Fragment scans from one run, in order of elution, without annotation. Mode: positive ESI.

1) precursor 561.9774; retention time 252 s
TOP at m/z 560.2966, 559.9606.
HIGH at m/z 437.2346, 303.1723, 133.0847, 89.0588.
MID at m/z 546.1577, 525.2912, 481.2432, 426.9509, 364.1013, 253.1511, 180.1033, 166.0859.

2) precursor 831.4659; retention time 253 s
TOP at m/z 831.4562.
MID at m/z 829.4424, 829.0400, 828.9442, 828.4527, 820.4571, 304.1710, 177.1123, 133.0863.
LOW at m/z 705.6650, 692.7924, 526.3134, 437.2317, 311.2039.

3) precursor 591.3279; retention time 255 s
TOP at m/z 589.3119.
HIGH at m/z 589.6533, 569.3237, 525.2897, 437.2427, 89.0588.
MID at m/z 575.2893, 573.2075, 570.1981, 144.0761, 133.0824, 100.9309.

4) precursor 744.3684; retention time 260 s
TOP at m/z 303.1707, 180.1020.
HIGH at m/z 442.2010, 317.1130, 304.1718.
MID at m/z 742.3934, 607.2695, 444.2084, 443.2030, 305.1756, 181.1061, 133.0850, 124.0761.
LOW at m/z 89.0584.

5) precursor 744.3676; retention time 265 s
TOP at m/z 303.1702, 180.1017.
HIGH at m/z 304.1713.
MID at m/z 622.0240, 442.2014, 317.1125, 182.1087, 181.1045.
LOW at m/z 664.0245, 592.2820, 263.1277, 124.0783, 120.0768.

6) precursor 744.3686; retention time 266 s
TOP at m/z 303.1719, 180.1023.
HIGH at m/z 304.1715.
MID at m/z 442.1924, 318.1149, 317.1132, 305.1737, 181.1033, 126.0555.
LOW at m/z 622.0247, 344.1680, 232.1027, 201.1246.

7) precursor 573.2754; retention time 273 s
TOP at m/z 317.1133.
HIGH at m/z 130.0645.
MID at m/z 444.2141, 318.1157, 305.1151, 300.1098, 299.1032.
LOW at m/z 465.2546, 445.2116, 442.1920, 426.2023, 319.1239, 138.0909, 131.0685.

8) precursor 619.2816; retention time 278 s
TOP at m/z 540.0060.
HIGH at m/z 558.0188, 477.9886.
MID at m/z 541.0116, 494.1934, 475.9916, 455.9854, 415.9730, 413.9765, 393.9713, 353.9517, 351.9621, 331.9533, 329.1135.

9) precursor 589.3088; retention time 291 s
TOP at m/z 465.2245, 464.2170.
HIGH at m/z 589.3022, 466.2330.
MID at m/z 467.2425, 463.2030, 462.2035, 422.2343, 421.2405, 406.2137, 405.2096, 392.1948, 348.2099, 299.1387.

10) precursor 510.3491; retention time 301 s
TOP at m/z 142.9389.
HIGH at m/z 413.2375, 395.2275, 135.1174, 124.0764.
MID at m/z 456.3148, 431.2456, 272.9660, 180.1010, 173.1301, 137.0572, 119.0858, 99.9863, 58.9605.

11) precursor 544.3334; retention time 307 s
TOP at m/z 490.2964, 337.2528.
HIGH at m/z 491.2974, 338.2558, 319.2421, 236.0913, 227.1428, 218.0836, 199.1482, 159.1165.
MID at m/z 213.1632, 211.1492, 107.0848, 95.0860.

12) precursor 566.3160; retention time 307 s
TOP at m/z 566.3080.
MID at m/z 563.3463, 548.3047.
LOW at m/z 549.3044, 279.1304.

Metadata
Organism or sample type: Homo sapiens
Mass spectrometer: maXis
Preparation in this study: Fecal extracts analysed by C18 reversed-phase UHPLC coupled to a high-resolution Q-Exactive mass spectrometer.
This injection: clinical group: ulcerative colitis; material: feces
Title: IBD Severity Part 2 Human Samples
